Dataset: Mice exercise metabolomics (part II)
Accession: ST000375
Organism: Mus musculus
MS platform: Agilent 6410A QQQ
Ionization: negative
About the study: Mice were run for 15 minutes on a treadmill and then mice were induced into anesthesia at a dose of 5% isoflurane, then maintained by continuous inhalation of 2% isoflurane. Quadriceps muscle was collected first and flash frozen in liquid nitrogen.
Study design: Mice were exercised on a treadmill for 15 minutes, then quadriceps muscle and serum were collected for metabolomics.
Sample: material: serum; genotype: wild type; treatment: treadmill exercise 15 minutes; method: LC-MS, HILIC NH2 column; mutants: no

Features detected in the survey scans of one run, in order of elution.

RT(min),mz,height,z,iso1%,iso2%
11.47,468.106,9.1e2,-,-,-
11.47,121.030,9.0e2,-,-,-
11.48,258.848,8.5e2,-,-,-
11.50,263.055,9.8e2,-,-,-
11.50,256.852,9.4e2,-,-,-
11.52,267.109,1.3e3,-,-,-
11.52,198.893,1.1e3,-,-,-
11.55,165.041,8.6e2,-,-,-
11.57,345.214,1.4e3,1,28,-
11.57,227.105,9.4e2,-,-,-
11.58,261.059,1.4e3,1,26,-
11.58,193.055,1.4e3,-,-,-
11.58,325.020,1.2e3,-,-,-
11.58,122.968,1.2e3,-,-,-
11.58,227.203,8.4e2,-,-,-
11.60,274.053,1.7e3,-,-,-
11.62,157.124,2.2e3,-,-,-
11.62,256.239,1.1e3,-,-,-
11.63,288.908,8.2e2,-,-,-
11.65,345.093,1.3e3,-,-,-
11.65,162.041,8.6e2,-,-,-
11.67,400.977,8.5e2,-,-,-
11.68,1025.301,8.1e2,1,42,42
11.70,181.003,1.1e3,-,-,-
11.72,142.025,1.0e3,-,-,-
11.75,711.501,8.4e2,1,48,-
11.77,162.847,1.7e3,-,-,-
11.77,152.891,1.2e3,-,-,-
11.77,208.078,8.2e2,-,-,-
11.82,191.065,1.2e3,-,-,-
11.85,723.493,1.9e3,1,55,-
11.85,136.896,9.3e2,-,-,-
11.87,719.466,3.8e3,1,40,-
11.88,149.046,3.1e3,-,-,-
11.88,263.052,9.5e2,-,-,-
11.92,721.482,1.5e3,1,42,-
11.92,469.105,1.1e3,-,-,-
11.93,398.130,1.2e3,-,-,-
11.93,193.056,1.1e3,-,-,-
11.95,195.050,3.1e3,-,-,-
11.95,230.986,8.6e2,-,-,-
11.97,194.909,9.4e2,-,-,-
11.98,439.305,8.2e2,-,-,-
12.03,283.061,2.4e3,-,-,-
12.03,165.041,1.7e3,-,-,-
12.03,288.068,1.0e3,-,-,-
12.03,725.492,9.8e2,-,-,-
12.05,344.019,9.7e2,-,-,-
12.07,134.896,2.8e3,-,-,-
12.07,699.493,1.7e3,-,-,-
12.07,166.020,1.4e3,-,-,-
12.12,131.083,9.4e2,-,-,-
12.12,700.484,8.4e2,-,-,-
12.15,307.068,1.1e3,-,-,-
12.15,250.981,1.1e3,-,-,-
12.22,263.057,1.0e3,-,-,-
12.23,691.441,8.3e2,-,-,-
12.23,235.181,8.2e2,-,-,-
12.28,308.100,1.8e3,1,20,-
12.28,285.099,1.4e3,-,-,-
12.30,136.892,1.3e3,-,-,-
12.32,681.458,2.3e3,1,56,-
12.32,648.469,1.6e3,-,-,-
12.32,168.837,8.3e2,-,-,-
12.35,171.136,1.0e3,-,-,-
12.38,276.053,1.1e3,-,-,-
12.38,283.056,1.0e3,-,-,-
12.40,711.468,1.4e3,1,59,-
12.40,328.063,1.1e3,-,-,-
12.42,645.449,1.2e3,1,41,-
12.42,401.177,8.9e2,-,-,-
12.42,683.442,8.4e2,-,-,-
12.43,328.059,1.1e3,-,-,-
12.45,326.062,3.4e3,-,-,-
12.45,253.010,1.0e3,-,-,-
12.47,193.055,1.1e3,-,-,-
12.47,233.926,9.1e2,-,-,-
12.48,667.442,1.8e3,1,37,-
12.48,709.455,8.7e2,1,60,-
12.50,337.080,1.4e3,-,-,-
12.52,136.894,9.4e2,-,-,-
12.52,115.078,8.4e2,-,-,-
12.52,288.070,8.3e2,-,-,-
12.53,339.036,1.7e3,1,28,64
12.53,173.104,9.1e2,-,-,-
12.55,325.021,2.7e3,-,-,-
12.55,250.983,1.1e3,-,-,-
12.57,263.058,1.2e3,-,-,-
12.60,276.054,8.3e2,-,-,-
12.63,324.094,2.7e3,-,-,-
12.63,330.082,1.1e3,-,-,-
12.65,345.091,1.8e3,-,-,-
12.67,248.045,2.1e3,-,-,-
12.67,234.923,1.7e3,-,-,-
12.67,331.107,1.4e3,-,-,-
12.67,170.835,1.2e3,-,-,-
12.67,292.892,8.3e2,-,-,-
12.68,276.051,1.1e3,-,-,-
12.68,347.092,8.7e2,-,-,-
12.68,628.417,8.6e2,-,-,-
12.70,174.956,1.3e3,-,-,-
12.70,116.966,1.3e3,-,-,-
12.70,172.833,1.1e3,-,-,-
12.72,287.052,8.3e2,-,-,-
12.73,627.412,2.1e3,-,-,-
12.73,327.017,1.3e3,-,-,-
12.73,233.926,1.2e3,-,-,-
12.73,316.064,9.7e2,-,-,-
12.75,209.935,1.2e3,-,-,-
12.77,210.933,3.8e3,-,-,-
12.77,195.046,8.8e2,-,-,-
12.78,613.392,1.4e3,1,41,-
12.80,261.058,2.3e3,-,-,-
12.82,199.806,2.6e3,-,-,-
12.83,327.015,1.1e3,-,-,-
12.85,347.088,9.1e2,-,-,-
12.87,326.029,9.1e2,-,-,-
12.88,137.037,1.5e3,-,-,-
12.88,233.924,1.2e3,-,-,-
12.88,285.098,1.2e3,-,-,-
12.88,599.380,9.5e2,1,50,-
12.88,388.138,8.2e2,-,-,-
12.92,162.840,2.4e3,-,-,-
12.93,288.066,1.1e3,-,-,-
12.95,209.934,9.6e2,-,-,-
12.97,333.063,1.3e3,-,-,-
12.98,327.018,1.2e3,-,-,-
12.98,239.115,9.8e2,-,-,-
12.98,329.094,8.9e2,-,-,-
13.00,288.910,2.5e3,-,-,-
13.02,210.934,3.4e3,-,-,-
13.03,274.054,2.6e3,-,-,-
13.03,487.284,1.6e3,-,-,-
13.03,285.102,1.3e3,-,-,-
13.03,489.277,9.3e2,-,-,-
13.03,132.869,8.8e2,-,-,-
13.03,136.935,8.2e2,-,-,-
13.05,160.843,2.6e3,-,-,-
13.05,136.893,1.2e3,-,-,-
13.05,304.064,9.0e2,-,-,-
13.07,258.923,1.1e3,-,-,-
13.08,635.356,8.2e2,1,47,68
13.10,470.257,1.3e3,-,-,-
13.10,347.093,8.3e2,-,-,-
13.12,195.812,3.9e3,-,-,-
13.12,283.266,2.3e3,-,-,-
13.12,176.046,1.2e3,-,-,-
13.12,250.983,1.1e3,-,-,-
13.13,341.031,8.1e2,-,-,-
13.15,134.896,3.0e3,-,-,-
13.15,145.101,1.1e3,-,-,-
13.18,227.944,1.1e3,-,-,-
13.20,154.014,3.8e3,-,-,-
13.20,189.991,3.3e3,-,-,-
13.20,88.042,1.9e3,-,-,-
13.20,114.022,1.5e3,-,-,-
13.20,191.988,1.5e3,-,-,-
13.20,303.025,1.3e3,-,-,-
13.20,205.965,8.3e2,-,-,-
13.22,115.006,2.8e3,-,-,-
13.22,169.988,2.2e3,-,-,-
13.22,211.973,1.1e3,-,-,-
13.22,194.909,9.2e2,-,-,-
13.23,154.948,2.2e3,-,-,-
13.27,162.839,2.2e3,-,-,-
13.28,116.962,8.5e2,-,-,-
13.30,143.110,1.3e3,-,-,-
13.30,301.069,1.2e3,-,-,-
13.32,124.013,1.4e3,-,-,-
13.32,169.031,8.2e2,-,-,-
13.33,241.961,3.4e3,-,-,-
13.33,221.976,1.8e3,-,-,-
13.33,375.017,1.5e3,-,-,-
13.33,301.063,1.3e3,-,-,-
13.35,243.960,1.4e3,-,-,-
13.37,102.058,3.3e3,-,-,-
13.37,369.012,2.7e3,1,14,22
13.37,390.992,2.2e3,-,-,-
13.37,337.063,1.7e3,-,-,-
13.37,316.081,1.4e3,-,-,-
13.38,219.979,3.9e3,-,-,-
13.38,257.934,2.2e3,-,-,-
13.38,225.987,2.2e3,-,-,-
13.38,259.933,1.5e3,-,-,-
13.38,406.972,8.2e2,-,-,-
13.40,523.077,1.1e3,-,-,-
13.40,116.967,8.9e2,-,-,-
13.42,239.117,8.5e2,-,-,-
13.43,428.026,9.3e2,-,-,-
13.45,487.102,1.1e3,-,-,-
13.47,263.055,8.4e2,-,-,-
13.48,286.913,1.9e3,-,-,-
13.50,316.066,8.2e2,-,-,-
13.53,261.058,1.8e3,-,-,-
13.53,160.062,1.7e3,-,-,-
13.53,795.991,8.2e2,-,-,-
13.55,576.029,3.2e3,1,17,-
13.55,720.060,2.9e3,1,23,49
13.55,698.080,1.9e3,1,23,41
13.57,576.032,2.9e3,1,19,-
13.57,562.036,1.7e3,1,27,-
13.57,635.970,1.1e3,-,-,-
13.58,487.287,1.7e3,-,-,-
13.58,250.980,1.2e3,-,-,-
13.58,276.051,1.0e3,-,-,-
13.58,651.942,8.7e2,-,-,-
13.58,472.252,8.5e2,-,-,-
13.58,330.082,8.3e2,-,-,-
13.60,489.279,1.1e3,-,-,-
13.60,503.274,9.8e2,-,-,-
13.60,388.135,9.0e2,-,-,-
13.62,331.105,1.4e3,-,-,-
13.62,164.838,9.8e2,-,-,-
13.62,515.285,8.5e2,-,-,-
13.68,470.258,1.5e3,-,-,-
13.70,327.021,9.5e2,-,-,-
13.70,288.910,8.4e2,-,-,-
13.72,248.044,1.7e3,-,-,-
13.72,176.047,1.0e3,-,-,-
13.75,339.035,1.3e3,-,-,-
13.78,195.813,2.8e3,-,-,-
13.78,193.054,8.8e2,-,-,-
13.80,623.351,2.0e3,1,34,-
13.80,115.078,1.0e3,-,-,-
13.83,172.959,3.6e3,-,-,-
13.83,263.053,9.3e2,-,-,-
13.88,327.018,1.1e3,-,-,-
13.93,124.009,1.1e3,-,-,-
13.93,171.140,9.3e2,-,-,-
13.95,236.863,2.4e3,-,-,-
14.02,232.925,2.0e3,-,-,-
14.05,621.335,3.3e3,1,35,-
14.05,419.065,9.2e2,-,-,-
14.07,168.046,2.1e3,-,-,-
14.07,182.061,9.3e2,-,-,-
14.08,168.043,2.4e3,-,-,-
14.10,218.038,8.8e2,-,-,-
14.10,114.930,8.2e2,-,-,-
14.13,218.035,1.0e3,-,-,-
14.15,112.897,1.1e3,-,-,-
14.17,248.047,1.1e3,-,-,-
14.18,154.946,2.5e3,-,-,-
14.18,595.319,2.0e3,1,42,-
14.18,157.125,1.8e3,-,-,-
14.18,280.994,8.3e2,-,-,-
14.20,114.981,8.3e2,-,-,-
14.22,283.266,2.3e3,1,19,-
14.22,114.927,1.2e3,-,-,-
14.22,368.755,1.1e3,-,-,-
14.23,173.007,1.1e3,-,-,-
14.27,160.844,1.7e3,-,-,-
14.28,256.238,1.1e3,-,-,-
14.28,261.061,1.0e3,-,-,-
14.28,489.280,9.5e2,-,-,-
14.35,134.932,1.0e3,-,-,-
14.37,116.964,1.8e3,-,-,-
14.37,274.055,1.2e3,-,-,-
14.37,296.819,1.0e3,-,-,-
14.38,172.960,3.5e3,-,-,-
14.38,154.944,2.4e3,-,-,-
14.40,110.901,2.0e3,-,-,-
14.40,192.957,8.8e2,-,-,-
14.43,256.241,9.3e2,-,-,-
14.45,220.889,2.6e3,-,-,-
14.47,238.861,1.7e3,-,-,-
14.47,246.815,1.0e3,-,-,-
14.48,255.076,1.6e3,-,-,-
14.52,445.052,1.3e3,-,-,-
14.52,134.933,1.1e3,-,-,-
14.52,208.075,8.4e2,-,-,-
14.53,368.758,9.9e2,-,-,-
14.53,173.008,9.2e2,-,-,-
14.55,387.119,3.0e3,-,-,-
14.55,156.992,2.6e3,-,-,-
14.55,425.077,1.5e3,-,-,-
14.55,445.056,1.2e3,-,-,-
14.55,276.855,8.8e2,-,-,-
14.55,388.131,8.5e2,-,-,-
14.58,220.891,2.5e3,-,-,-
14.58,293.033,1.0e3,-,-,-
14.58,352.788,8.2e2,-,-,-
14.60,386.727,1.0e3,-,-,-
14.60,306.780,9.4e2,-,-,-
14.60,370.754,9.0e2,-,-,-
14.62,171.141,1.1e3,-,-,-
14.62,433.297,9.1e2,-,-,-
14.65,325.018,1.4e3,-,-,-
14.67,228.850,2.1e3,-,-,-
14.67,176.048,1.2e3,-,-,-
14.67,210.920,8.7e2,-,-,-
14.68,198.910,1.2e3,-,-,-
14.70,220.889,2.5e3,-,-,-
14.70,172.884,1.5e3,-,-,-
14.72,132.940,3.1e3,-,-,-
14.72,213.946,9.2e2,-,-,-
14.72,280.999,8.4e2,-,-,-
14.73,154.945,3.0e3,-,-,-
14.73,196.927,1.2e3,-,-,-
14.73,285.104,8.2e2,-,-,-
14.75,368.756,1.5e3,-,-,-
14.77,312.793,2.0e3,-,-,-
14.77,296.818,1.1e3,-,-,-
14.77,442.690,8.2e2,-,-,-
14.78,238.862,2.1e3,-,-,-
14.78,72.972,1.6e3,-,-,-
14.78,230.914,8.2e2,-,-,-
14.80,108.904,2.1e3,-,-,-
14.80,248.044,8.5e2,-,-,-
14.82,310.795,3.1e3,-,-,-
14.82,132.940,2.7e3,-,-,-
14.82,384.730,1.2e3,-,-,-
14.82,112.899,1.2e3,-,-,-
14.83,292.829,2.0e3,-,-,-
14.83,312.794,1.8e3,-,-,-
14.83,276.991,9.1e2,-,-,-
14.83,378.712,8.5e2,-,-,-
14.85,239.037,1.9e3,-,-,-
14.85,188.905,1.7e3,-,-,-
14.85,386.730,1.2e3,-,-,-
14.85,173.006,1.0e3,-,-,-
14.87,294.824,1.9e3,-,-,-
14.87,114.982,1.6e3,-,-,-
14.87,156.916,1.5e3,-,-,-
14.87,270.854,1.3e3,-,-,-
14.87,90.939,1.1e3,-,-,-
14.87,248.048,1.0e3,-,-,-
14.87,433.297,8.8e2,-,-,-
14.88,134.932,1.1e3,-,-,-
14.90,302.783,1.5e3,-,-,-
14.90,168.916,8.6e2,-,-,-
14.93,206.871,9.1e2,-,-,-
14.95,304.779,1.6e3,-,-,-
14.95,124.009,1.2e3,-,-,-
14.95,192.958,1.1e3,-,-,-
14.95,198.913,9.0e2,-,-,-
14.97,366.762,1.3e3,-,-,-
14.97,374.774,1.1e3,-,-,-
14.97,134.929,1.1e3,-,-,-
14.98,212.877,8.7e2,-,-,-
15.00,162.841,1.5e3,-,-,-
15.00,248.813,9.2e2,-,-,-
15.00,327.018,8.2e2,-,-,-
15.02,116.963,2.0e3,-,-,-
15.02,230.849,1.7e3,-,-,-
15.02,261.059,1.3e3,-,-,-
15.03,325.023,1.3e3,-,-,-
15.05,138.943,1.9e3,-,-,-
15.05,195.815,1.6e3,-,-,-
15.07,246.816,1.0e3,-,-,-
15.07,210.923,9.9e2,-,-,-
15.08,249.037,2.9e3,-,-,-
15.08,114.928,1.3e3,-,-,-
15.12,60.995,2.5e3,-,-,-
15.15,274.052,1.3e3,-,-,-
15.15,199.803,1.1e3,-,-,-
15.17,421.956,1.4e3,-,-,-
15.18,529.853,9.8e2,-,-,-
15.18,141.018,9.4e2,-,-,-
15.18,196.927,9.0e2,-,-,-
15.20,493.892,3.4e3,-,-,-
15.20,495.888,1.4e3,-,-,-
15.20,673.099,1.2e3,1,31,-
15.20,94.982,1.2e3,-,-,-
15.20,160.009,1.2e3,-,-,-
15.20,802.958,9.8e2,-,-,-
15.20,565.831,8.4e2,-,-,-
15.22,727.030,2.9e3,1,28,49
15.22,457.918,2.0e3,-,-,-
15.22,288.068,1.8e3,-,-,-
15.22,254.072,1.6e3,-,-,-
15.22,116.964,1.5e3,-,-,-
15.22,380.007,1.5e3,-,-,-
15.22,228.101,1.4e3,-,-,-
15.22,366.018,1.3e3,-,-,-
15.22,310.058,1.1e3,-,-,-
15.22,331.106,9.9e2,-,-,-
15.22,439.947,9.0e2,-,-,-
15.22,635.355,8.5e2,-,-,-
15.23,491.898,2.7e3,-,-,-
15.23,455.922,2.4e3,-,-,-
15.23,380.012,1.8e3,-,-,-
15.23,475.923,1.3e3,-,-,-
15.23,800.963,1.1e3,-,-,-
15.23,531.848,1.1e3,-,-,-
15.23,501.272,9.3e2,-,-,-
15.25,401.993,3.1e3,1,19,56
15.25,143.049,2.5e3,-,-,-
15.25,487.284,2.2e3,-,-,-
15.25,503.273,1.3e3,-,-,-
15.25,177.038,1.3e3,-,-,-
15.25,347.035,1.1e3,-,-,-
15.25,567.825,1.0e3,-,-,-
15.25,711.056,1.0e3,-,-,-
15.25,444.242,9.7e2,-,-,-
15.25,172.886,9.0e2,-,-,-
15.25,210.092,8.2e2,-,-,-
15.27,274.057,2.0e3,-,-,-
15.27,470.258,1.5e3,-,-,-
15.27,260.090,1.0e3,-,-,-
15.27,635.143,9.0e2,-,-,-
